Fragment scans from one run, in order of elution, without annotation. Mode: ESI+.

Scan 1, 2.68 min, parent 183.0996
	95.038 [37]
	95.968 [19]
	97.969 [28]
	101.060 [32]
	119.089 [51]
	136.081 [76]
	139.061 [54]
	141.952 [105]
	155.112 [29]
	159.969 [40]
	166.103 [48]
	177.974 [27]
	183.100 [999]

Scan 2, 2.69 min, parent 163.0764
	103.049 [126]
	105.038 [646]
	105.070 [91]
	105.118 [41]
	108.077 [141]
	125.101 [188]
	126.096 [79]
	135.116 [119]
	147.109 [134]
	163.080 [999]

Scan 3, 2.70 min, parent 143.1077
	83.086 [236]
	91.052 [80]
	97.098 [539]
	125.070 [166]
	125.096 [999]

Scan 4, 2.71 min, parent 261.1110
	99.036 [617]
	137.104 [999]
	197.118 [666]
	205.197 [518]
	210.165 [617]
	219.106 [974]
	220.014 [851]
	225.115 [419]
	226.147 [654]

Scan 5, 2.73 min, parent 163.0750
	102.067 [114]
	105.012 [885]
	105.034 [999]
	132.882 [342]
	135.860 [175]

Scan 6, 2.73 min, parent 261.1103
	121.104 [69]
	149.055 [98]
	164.043 [50]
	165.162 [62]
	167.103 [68]
	167.145 [57]
	188.085 [90]
	207.134 [68]
	212.981 [65]
	217.067 [116]
	225.111 [71]
	225.154 [50]
	238.955 [60]
	261.113 [999]

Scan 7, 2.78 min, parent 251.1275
	99.082 [84]
	105.072 [100]
	147.037 [105]
	156.090 [96]
	167.103 [100]
	189.131 [121]
	194.125 [69]
	204.110 [115]
	235.076 [92]
	235.137 [59]
	239.050 [107]
	245.110 [92]
	249.052 [42]
	251.129 [999]

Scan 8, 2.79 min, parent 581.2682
	181.032 [70]
	239.085 [76]
	265.108 [91]
	265.142 [300]
	266.151 [171]
	267.111 [87]
	267.157 [809]
	268.164 [111]
	297.172 [72]
	337.103 [999]
	338.104 [177]
	417.140 [109]
	579.154 [101]
	579.219 [108]

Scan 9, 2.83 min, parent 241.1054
	107.085 [80]
	109.061 [55]
	111.120 [43]
	121.088 [76]
	123.059 [56]
	125.088 [55]
	137.091 [88]
	143.091 [73]
	153.040 [66]
	155.072 [59]
	191.070 [49]
	207.113 [145]
	221.076 [71]
	241.109 [999]

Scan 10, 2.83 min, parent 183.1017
	95.056 [307]
	123.081 [139]
	125.094 [165]
	131.974 [127]
	159.965 [62]
	164.991 [109]
	183.103 [999]

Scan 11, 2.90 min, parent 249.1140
	91.045 [110]
	99.080 [122]
	109.102 [98]
	133.012 [103]
	144.038 [107]
	158.062 [117]
	171.080 [173]
	185.090 [161]
	190.071 [103]
	191.110 [166]
	209.001 [144]
	231.133 [198]
	234.070 [90]
	249.115 [999]

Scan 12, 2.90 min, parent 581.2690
	249.148 [26]
	265.142 [36]
	267.073 [28]
	267.157 [999]
	268.162 [115]
	337.033 [22]
	337.105 [148]
	338.097 [33]
	365.141 [21]

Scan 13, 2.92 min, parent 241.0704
	133.091 [90]
	137.095 [147]
	163.077 [279]
	163.119 [132]
	165.097 [173]
	181.052 [181]
	181.079 [170]
	205.087 [279]
	219.054 [185]
	223.140 [211]
	225.150 [204]
	241.071 [999]

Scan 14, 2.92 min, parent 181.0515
	105.033 [230]
	109.061 [72]
	121.102 [57]
	159.974 [51]
	177.951 [84]
	181.050 [999]

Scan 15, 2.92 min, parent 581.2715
	265.144 [23]
	267.157 [999]
	268.163 [150]
	337.111 [154]
	338.105 [22]

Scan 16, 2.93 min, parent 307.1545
	149.044 [262]
	153.097 [237]
	163.099 [237]
	165.099 [262]
	171.098 [229]
	215.128 [323]
	235.099 [237]
	267.195 [332]
	274.081 [250]
	283.040 [262]
	289.148 [282]
	291.161 [262]
	293.020 [274]
	307.156 [999]

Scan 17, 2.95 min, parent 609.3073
	202.046 [31]
	267.100 [83]
	267.155 [999]
	268.162 [138]
	269.172 [47]
	292.106 [29]
	337.108 [37]
	365.142 [135]
	365.199 [39]
	366.128 [36]
	367.144 [36]
	367.174 [62]
	367.208 [41]
	592.361 [30]

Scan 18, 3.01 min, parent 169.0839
	111.042 [99]
	123.076 [39]
	138.032 [53]
	169.083 [999]

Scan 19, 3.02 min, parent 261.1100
	118.932 [317]
	125.102 [999]
	137.122 [390]
	177.082 [552]
	197.124 [682]
	198.000 [357]
	203.051 [325]
	207.144 [382]
	209.156 [325]
	215.025 [341]
	221.120 [463]
	227.159 [414]
	237.109 [333]
	243.143 [430]

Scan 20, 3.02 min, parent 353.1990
	98.930 [204]
	155.108 [142]
	163.106 [188]
	222.070 [158]
	230.117 [184]
	240.061 [207]
	255.131 [155]
	265.074 [210]
	325.100 [155]
	351.037 [152]
	351.145 [999]
	351.166 [931]
	351.216 [385]
	353.201 [517]

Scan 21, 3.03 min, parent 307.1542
	135.109 [21]
	151.078 [19]
	167.072 [18]
	179.012 [26]
	207.135 [20]
	249.103 [23]
	261.143 [29]
	273.144 [22]
	280.114 [19]
	289.140 [25]
	289.187 [22]
	305.086 [28]
	305.146 [22]
	307.152 [999]

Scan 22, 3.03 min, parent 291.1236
	181.051 [603]
	195.101 [999]
	201.058 [942]
	209.119 [283]
	209.142 [829]
	248.141 [697]
	251.127 [660]
	269.029 [811]

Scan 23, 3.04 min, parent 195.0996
	113.944 [64]
	119.091 [134]
	137.094 [97]
	151.105 [53]
	166.122 [90]
	172.043 [140]
	172.976 [117]
	195.102 [999]

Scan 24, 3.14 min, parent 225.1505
	109.099 [597]
	143.068 [999]
	149.060 [658]
	163.069 [414]
	163.105 [719]
	165.051 [658]
	165.115 [731]
	189.091 [427]
	191.094 [670]
	191.142 [475]
	207.099 [475]
	207.134 [804]
	208.081 [780]
	219.128 [561]

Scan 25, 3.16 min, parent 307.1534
	117.073 [65]
	169.053 [44]
	191.107 [44]
	229.079 [49]
	237.169 [46]
	250.150 [59]
	256.119 [47]
	260.836 [64]
	289.144 [58]
	291.200 [53]
	305.169 [113]
	305.190 [85]
	305.225 [53]
	307.155 [999]

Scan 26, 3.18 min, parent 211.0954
	105.035 [308]
	149.057 [487]
	150.059 [87]
	153.083 [57]
	165.062 [88]
	174.020 [78]
	182.128 [88]
	189.994 [87]
	200.054 [62]
	211.093 [999]

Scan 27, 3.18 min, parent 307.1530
	151.071 [644]
	154.061 [838]
	163.076 [419]
	189.024 [677]
	195.075 [451]
	242.147 [757]
	245.067 [677]
	254.022 [790]
	277.052 [999]
	291.154 [677]
	291.197 [483]
	293.047 [564]
	305.116 [596]
	305.143 [419]

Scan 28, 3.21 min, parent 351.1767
	113.076 [64]
	149.065 [54]
	203.114 [54]
	237.063 [59]
	248.026 [61]
	263.119 [55]
	271.084 [76]
	283.156 [67]
	285.097 [65]
	288.050 [72]
	333.148 [54]
	349.089 [75]
	349.158 [158]
	351.175 [999]

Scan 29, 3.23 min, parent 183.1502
	97.028 [571]
	123.078 [977]
	139.111 [560]
	156.129 [999]
	165.090 [823]
	167.148 [373]
	176.979 [604]
	177.967 [604]

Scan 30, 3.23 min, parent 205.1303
	105.038 [999]
	197.012 [596]

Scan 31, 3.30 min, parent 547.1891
	233.079 [162]
	337.106 [999]
	338.110 [176]
	339.076 [25]

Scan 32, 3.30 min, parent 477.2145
	205.087 [190]
	211.076 [367]
	233.082 [833]
	234.090 [175]
	261.128 [186]
	265.144 [433]
	267.122 [999]
	267.150 [459]
	268.135 [254]
	279.145 [922]
	280.140 [391]
	297.153 [997]
	298.145 [247]
	298.165 [264]

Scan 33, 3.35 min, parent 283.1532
	109.099 [119]
	131.103 [123]
	191.085 [123]
	207.042 [123]
	213.166 [124]
	223.117 [150]
	247.105 [152]
	247.246 [161]
	260.945 [132]
	265.097 [132]
	265.140 [280]
	265.245 [212]
	281.103 [139]
	283.153 [999]

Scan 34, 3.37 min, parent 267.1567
	80.950 [200]
	86.102 [162]
	125.029 [118]
	151.078 [144]
	167.021 [113]
	169.102 [127]
	172.111 [122]
	191.145 [200]
	215.092 [129]
	215.151 [178]
	249.020 [173]
	249.074 [109]
	263.157 [133]
	267.159 [999]

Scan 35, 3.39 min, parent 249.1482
	95.006 [57]
	105.032 [51]
	112.023 [92]
	160.041 [90]
	193.058 [70]
	193.123 [40]
	197.011 [87]
	207.052 [30]
	220.095 [56]
	231.060 [95]
	233.118 [56]
	249.147 [999]

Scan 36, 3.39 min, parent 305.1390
	105.029 [91]
	109.030 [99]
	113.063 [85]
	163.061 [82]
	165.082 [82]
	171.091 [77]
	197.110 [77]
	213.093 [94]
	225.062 [96]
	232.732 [86]
	275.067 [79]
	283.018 [72]
	283.038 [94]
	305.138 [999]

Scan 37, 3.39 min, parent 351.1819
	197.118 [75]
	235.091 [352]
	236.087 [83]
	251.118 [69]
	252.130 [70]
	277.097 [72]
	293.143 [118]
	332.124 [78]
	333.197 [83]
	333.223 [91]
	349.108 [121]
	349.149 [134]
	349.176 [139]
	351.180 [999]

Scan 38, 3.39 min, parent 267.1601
	99.044 [941]
	125.041 [753]
	147.082 [767]
	167.105 [724]
	171.117 [825]
	181.128 [825]
	197.009 [739]
	207.100 [767]
	210.091 [999]
	211.161 [724]
	226.186 [710]
	231.145 [840]
	233.124 [652]
	249.109 [710]

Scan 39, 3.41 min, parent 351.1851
	95.081 [188]
	105.035 [195]
	123.086 [236]
	207.123 [223]
	234.983 [262]
	235.090 [782]
	236.108 [246]
	251.084 [207]
	267.067 [195]
	277.110 [182]
	279.102 [172]
	333.216 [227]
	349.135 [271]
	349.193 [999]

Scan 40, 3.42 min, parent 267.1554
	97.053 [100]
	101.973 [102]
	122.073 [159]
	173.115 [118]
	173.139 [108]
	181.129 [151]
	209.119 [166]
	209.161 [143]
	217.039 [120]
	231.061 [156]
	249.138 [154]
	261.090 [118]
	265.133 [159]
	267.158 [999]

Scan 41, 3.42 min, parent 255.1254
	142.059 [58]
	149.019 [74]
	149.062 [999]
	150.064 [186]
	164.073 [52]
	168.970 [55]
	171.093 [47]
	197.009 [49]
	201.147 [47]
	219.092 [68]
	226.185 [49]
	227.159 [48]
	239.133 [68]
	255.125 [136]

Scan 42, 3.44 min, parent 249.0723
	129.056 [844]
	151.055 [244]
	207.141 [214]
	233.091 [193]
	249.070 [999]

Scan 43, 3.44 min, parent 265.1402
	94.062 [119]
	135.123 [137]
	165.057 [111]
	166.052 [137]
	172.064 [160]
	173.132 [160]
	179.007 [111]
	193.075 [150]
	209.064 [137]
	213.051 [127]
	247.106 [173]
	247.237 [114]
	249.150 [210]
	265.143 [999]

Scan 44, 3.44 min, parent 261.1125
	171.124 [640]
	189.818 [223]
	207.124 [184]
	207.152 [466]
	221.123 [563]
	225.087 [398]
	227.170 [999]
	231.095 [524]
	244.138 [504]
	251.066 [340]

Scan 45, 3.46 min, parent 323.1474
	85.076 [88]
	137.096 [71]
	145.094 [130]
	149.063 [83]
	168.107 [84]
	209.118 [71]
	225.105 [71]
	251.130 [80]
	263.169 [64]
	271.176 [74]
	301.109 [95]
	307.164 [75]
	321.141 [147]
	323.150 [999]

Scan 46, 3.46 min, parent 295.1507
	109.088 [630]
	116.056 [423]
	125.095 [450]
	181.819 [432]
	201.133 [477]
	204.140 [468]
	209.119 [459]
	215.035 [504]
	217.004 [450]
	234.053 [657]
	249.027 [783]
	249.138 [999]
	255.233 [594]
	264.034 [522]

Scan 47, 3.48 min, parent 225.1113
	98.106 [494]
	109.066 [591]
	109.099 [483]
	149.064 [462]
	151.036 [537]
	151.117 [526]
	157.034 [634]
	177.960 [795]
	179.104 [999]
	179.156 [644]
	180.118 [559]
	198.115 [526]
	207.048 [473]
	207.132 [730]

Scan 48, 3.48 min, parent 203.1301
	93.070 [22]
	111.122 [105]
	121.106 [130]
	139.107 [62]
	173.066 [71]
	185.078 [71]
	203.131 [999]

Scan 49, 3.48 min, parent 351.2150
	153.077 [85]
	163.078 [54]
	171.083 [77]
	207.041 [70]
	225.109 [62]
	230.045 [67]
	251.118 [56]
	269.135 [57]
	328.209 [51]
	347.049 [54]
	349.040 [58]
	349.142 [118]
	349.202 [383]
	351.219 [999]

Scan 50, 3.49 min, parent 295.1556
	111.079 [239]
	150.069 [249]
	163.016 [239]
	165.130 [235]
	167.105 [267]
	183.103 [299]
	211.102 [387]
	215.006 [354]
	257.152 [299]
	277.178 [391]
	279.134 [253]
	293.139 [249]
	293.176 [327]
	295.154 [999]

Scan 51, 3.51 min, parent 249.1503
	121.097 [892]
	143.108 [999]
	173.134 [615]
	189.079 [523]
	203.053 [738]
	206.992 [461]
	207.066 [569]
	207.096 [615]
	217.011 [753]
	221.074 [523]
	231.036 [569]
	242.996 [753]
	244.188 [661]

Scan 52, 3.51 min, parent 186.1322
	93.074 [267]
	109.096 [346]
	121.067 [223]
	121.104 [199]
	139.114 [263]
	140.123 [271]
	145.104 [251]
	154.984 [247]
	159.979 [207]
	163.118 [720]
	167.151 [267]
	169.115 [307]
	179.979 [223]
	186.133 [999]

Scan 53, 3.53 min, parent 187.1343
	93.068 [209]
	111.077 [426]
	123.111 [999]
	133.102 [279]
	141.089 [504]
	141.103 [380]
	145.100 [496]
	151.108 [573]
	163.107 [635]
	168.118 [333]
	169.077 [473]
	169.117 [744]
	171.917 [108]
	181.134 [287]

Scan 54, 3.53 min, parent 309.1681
	97.101 [999]
	143.037 [662]
	151.079 [782]
	163.065 [626]
	181.070 [578]
	183.110 [566]
	245.053 [951]
	273.183 [891]
	275.148 [638]
	292.189 [698]
	293.227 [686]
	307.096 [795]
	307.181 [891]
	307.218 [782]

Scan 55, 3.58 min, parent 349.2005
	160.136 [61]
	161.068 [76]
	191.105 [100]
	233.067 [70]
	249.128 [74]
	252.172 [74]
	273.138 [61]
	305.177 [71]
	313.139 [78]
	315.194 [56]
	329.234 [74]
	337.092 [64]
	347.186 [143]
	349.198 [999]

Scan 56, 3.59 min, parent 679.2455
	335.181 [35]
	337.036 [78]
	337.103 [585]
	338.109 [154]
	339.108 [39]
	365.136 [999]
	365.190 [27]
	366.142 [281]
	366.194 [28]
	367.120 [31]
	367.143 [39]
	367.206 [38]
	368.215 [25]
	369.226 [35]

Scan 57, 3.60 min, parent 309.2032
	99.041 [701]
	99.082 [999]
	107.060 [489]
	109.064 [755]
	125.098 [924]
	194.115 [563]
	203.156 [468]
	207.132 [914]
	247.146 [531]
	271.113 [563]
	273.175 [552]
	286.101 [638]
	293.189 [935]
	307.130 [574]

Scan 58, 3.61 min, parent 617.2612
	151.069 [125]
	154.085 [90]
	218.052 [99]
	303.112 [96]
	333.144 [100]
	335.097 [150]
	337.101 [261]
	365.139 [122]
	407.202 [94]
	483.197 [91]
	549.284 [96]
	615.154 [134]
	615.240 [999]
	617.266 [263]

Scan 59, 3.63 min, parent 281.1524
	135.080 [540]
	153.079 [639]
	183.142 [809]
	199.062 [510]
	207.088 [519]
	211.036 [580]
	211.080 [999]
	217.093 [420]
	221.091 [550]
	221.115 [480]
	247.229 [430]
	265.252 [620]
	273.095 [480]
	279.154 [739]

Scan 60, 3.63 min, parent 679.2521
	333.157 [28]
	337.044 [36]
	337.106 [617]
	338.077 [37]
	338.110 [74]
	339.180 [35]
	351.214 [30]
	363.159 [34]
	363.183 [38]
	365.135 [999]
	366.142 [201]
	367.140 [83]
	367.179 [31]
	367.213 [30]

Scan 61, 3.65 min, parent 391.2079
	85.066 [121]
	93.064 [123]
	151.111 [109]
	193.093 [129]
	229.147 [127]
	301.095 [149]
	302.109 [121]
	303.150 [115]
	341.136 [135]
	373.193 [171]
	389.176 [199]
	389.214 [234]
	389.251 [540]
	391.208 [999]

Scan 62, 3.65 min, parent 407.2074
	168.077 [107]
	203.108 [107]
	233.079 [140]
	236.144 [112]
	247.024 [163]
	249.100 [109]
	251.134 [198]
	295.116 [136]
	309.172 [120]
	347.120 [152]
	356.198 [129]
	387.230 [123]
	405.166 [317]
	407.202 [999]

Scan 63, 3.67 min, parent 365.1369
	93.071 [26]
	99.043 [25]
	237.057 [20]
	243.087 [17]
	249.149 [34]
	250.158 [17]
	251.123 [33]
	257.031 [16]
	306.101 [22]
	309.205 [18]
	363.152 [38]
	363.184 [41]
	363.220 [25]
	365.135 [999]

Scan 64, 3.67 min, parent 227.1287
	93.070 [98]
	97.067 [133]
	105.035 [163]
	149.065 [187]
	163.114 [363]
	181.079 [100]
	191.102 [111]
	208.149 [185]
	209.126 [104]
	209.160 [183]
	209.187 [107]
	211.066 [235]
	211.098 [146]
	227.131 [999]

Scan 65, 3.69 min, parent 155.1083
	86.034 [135]
	91.053 [80]
	95.085 [672]
	109.072 [78]
	109.097 [149]
	113.028 [106]
	113.060 [106]
	114.063 [104]
	119.079 [115]
	127.116 [135]
	137.013 [158]
	137.088 [162]
	155.107 [999]

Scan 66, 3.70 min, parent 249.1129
	135.115 [574]
	164.000 [999]
	213.032 [500]
	214.139 [337]
	231.062 [574]
	233.096 [300]
	240.996 [450]

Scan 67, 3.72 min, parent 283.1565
	85.104 [999]
	115.077 [666]
	163.082 [616]
	170.083 [666]
	177.060 [646]
	177.164 [717]
	207.105 [575]
	238.187 [575]
	245.213 [616]
	247.076 [505]
	247.136 [555]
	247.233 [747]
	253.087 [495]
	281.179 [697]

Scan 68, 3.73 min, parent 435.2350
	145.088 [609]
	148.115 [495]
	161.062 [571]
	167.114 [609]
	197.028 [542]
	246.191 [542]
	252.132 [628]
	279.121 [476]
	289.159 [647]
	295.193 [533]
	352.120 [590]
	399.199 [542]
	433.180 [999]
	433.231 [571]

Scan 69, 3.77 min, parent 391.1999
	121.042 [706]
	130.975 [706]
	167.031 [999]
	181.046 [692]
	192.086 [759]
	201.066 [706]
	233.076 [772]
	249.112 [879]
	251.090 [812]
	349.172 [719]
	370.243 [839]
	375.201 [799]
	389.119 [919]
	389.261 [986]

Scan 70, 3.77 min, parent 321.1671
	99.077 [545]
	112.071 [509]
	174.057 [445]
	187.103 [445]
	203.064 [663]
	225.124 [381]
	247.106 [454]
	261.113 [472]
	263.114 [363]
	277.184 [400]
	308.066 [609]
	319.143 [363]
	319.161 [418]
	319.223 [999]

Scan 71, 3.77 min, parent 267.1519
	97.063 [999]
	127.080 [746]
	179.897 [481]
	209.140 [542]
	221.016 [590]
	227.131 [770]
	233.123 [542]
	233.188 [602]
	241.063 [710]
	245.083 [493]
	248.128 [891]
	249.142 [866]
	251.128 [927]
	261.093 [602]

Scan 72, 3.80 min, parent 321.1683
	99.049 [98]
	107.089 [98]
	177.136 [108]
	183.055 [110]
	199.047 [136]
	203.007 [102]
	203.072 [108]
	204.073 [138]
	249.192 [110]
	251.080 [114]
	257.148 [116]
	267.161 [106]
	319.148 [197]
	321.172 [999]

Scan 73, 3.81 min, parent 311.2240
	109.060 [257]
	123.074 [276]
	123.117 [307]
	149.068 [272]
	153.093 [322]
	191.090 [265]
	205.118 [272]
	211.175 [534]
	275.167 [269]
	293.187 [730]
	293.208 [999]
	295.192 [950]
	309.202 [375]
	311.228 [613]

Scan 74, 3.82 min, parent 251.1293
	151.114 [967]
	197.092 [671]
	217.813 [213]
	249.215 [999]

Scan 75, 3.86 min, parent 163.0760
	105.029 [203]
	105.290 [42]
	106.160 [31]
	106.732 [31]
	163.078 [999]

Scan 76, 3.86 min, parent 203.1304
	97.105 [999]
	131.005 [815]
	143.039 [569]
	179.002 [938]

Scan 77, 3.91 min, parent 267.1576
	95.080 [836]
	149.096 [926]
	166.077 [890]
	207.110 [926]
	214.164 [799]
	227.004 [527]
	250.095 [999]
	251.200 [272]
	253.021 [617]

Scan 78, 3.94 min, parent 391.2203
	91.047 [215]
	149.031 [160]
	169.083 [206]
	174.097 [183]
	195.125 [198]
	209.166 [260]
	213.114 [229]
	227.098 [192]
	252.193 [160]
	286.122 [272]
	355.144 [175]
	373.235 [318]
	389.230 [200]
	391.215 [999]

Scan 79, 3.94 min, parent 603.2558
	117.071 [42]
	196.988 [39]
	220.993 [34]
	225.172 [50]
	261.108 [181]
	262.109 [38]
	290.146 [40]
	349.199 [36]
	365.056 [32]
	365.138 [999]
	366.061 [34]
	366.140 [363]
	367.159 [50]
	370.124 [36]

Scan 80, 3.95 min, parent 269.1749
	95.042 [584]
	99.074 [495]
	107.084 [593]
	121.104 [999]
	127.060 [485]
	171.100 [633]
	177.129 [969]
	195.136 [593]
	210.161 [544]
	217.048 [455]
	221.094 [455]
	225.148 [791]
	247.095 [495]
	263.087 [495]

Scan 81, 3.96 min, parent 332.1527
	105.034 [80]
	139.070 [70]
	149.017 [45]
	149.062 [999]
	151.089 [44]
	182.095 [44]
	219.089 [34]
	225.100 [46]
	233.128 [39]
	235.100 [53]
	313.198 [44]
	327.056 [44]
	330.229 [47]
	330.253 [66]

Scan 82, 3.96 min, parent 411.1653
	114.106 [57]
	127.078 [64]
	181.077 [74]
	227.166 [57]
	234.190 [54]
	291.128 [73]
	309.162 [51]
	313.229 [52]
	351.124 [67]
	351.143 [76]
	353.249 [61]
	367.206 [67]
	409.229 [178]
	411.161 [999]

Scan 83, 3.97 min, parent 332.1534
	105.029 [83]
	110.106 [119]
	139.103 [124]
	149.060 [999]
	150.069 [78]
	151.073 [126]
	158.146 [93]
	160.985 [137]
	207.075 [85]
	277.179 [95]
	295.228 [109]
	315.122 [200]
	315.180 [89]
	330.271 [128]

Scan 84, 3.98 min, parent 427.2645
	155.109 [858]
	191.066 [746]
	199.054 [887]
	201.176 [774]
	205.164 [774]
	209.056 [943]
	209.151 [887]
	214.973 [802]
	252.110 [915]
	261.191 [816]
	281.073 [999]
	372.188 [957]
	399.117 [929]
	407.300 [788]

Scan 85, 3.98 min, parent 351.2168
	93.069 [222]
	125.084 [330]
	167.106 [199]
	208.952 [214]
	245.134 [237]
	251.023 [240]
	262.146 [237]
	297.180 [207]
	333.191 [248]
	335.115 [259]
	335.152 [207]
	349.160 [417]
	349.204 [999]
	351.218 [950]

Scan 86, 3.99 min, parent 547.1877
	167.122 [155]
	233.075 [300]
	253.141 [155]
	261.114 [494]
	262.100 [173]
	267.176 [140]
	291.143 [184]
	307.144 [173]
	309.131 [275]
	309.204 [153]
	311.069 [155]
	337.103 [999]
	338.098 [275]
	545.224 [170]

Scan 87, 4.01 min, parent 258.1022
	105.034 [941]
	106.036 [331]
	163.037 [213]
	163.080 [999]
	164.028 [257]
	164.082 [651]
	165.082 [290]
	191.057 [216]
	197.011 [368]
	214.998 [236]
	215.031 [236]
	216.024 [375]
	249.095 [310]
	255.062 [216]

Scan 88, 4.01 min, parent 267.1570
	81.026 [108]
	105.032 [370]
	129.077 [118]
	151.075 [159]
	151.099 [149]
	163.032 [115]
	181.083 [142]
	189.126 [139]
	209.104 [178]
	215.023 [120]
	231.124 [137]
	235.003 [120]
	245.102 [195]
	267.154 [999]

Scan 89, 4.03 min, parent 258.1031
	95.052 [500]
	106.028 [360]
	139.062 [726]
	160.990 [493]
	164.086 [999]
	165.090 [439]
	209.022 [226]
	209.059 [360]
	209.123 [339]
	215.020 [533]
	223.102 [306]
	240.044 [333]
	240.115 [293]
	240.132 [246]

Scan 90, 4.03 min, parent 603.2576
	261.113 [206]
	262.116 [29]
	337.122 [25]
	363.208 [26]
	365.019 [36]
	365.135 [999]
	366.071 [25]
	366.141 [259]
	367.142 [33]
	367.220 [22]

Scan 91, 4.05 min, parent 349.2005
	83.045 [52]
	95.090 [51]
	107.082 [79]
	165.056 [75]
	197.005 [51]
	201.050 [51]
	230.158 [45]
	233.124 [73]
	239.136 [70]
	258.094 [61]
	315.162 [47]
	315.189 [47]
	347.147 [98]
	349.200 [999]

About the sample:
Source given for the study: environmental samples
Acquired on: maXis
Study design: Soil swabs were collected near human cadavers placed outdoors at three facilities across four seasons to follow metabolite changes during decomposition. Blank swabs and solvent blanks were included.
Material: soil swab near human cadaver
Method: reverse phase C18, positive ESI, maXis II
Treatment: cadaver decomposition
Setting: temperate forest facility
Dataset: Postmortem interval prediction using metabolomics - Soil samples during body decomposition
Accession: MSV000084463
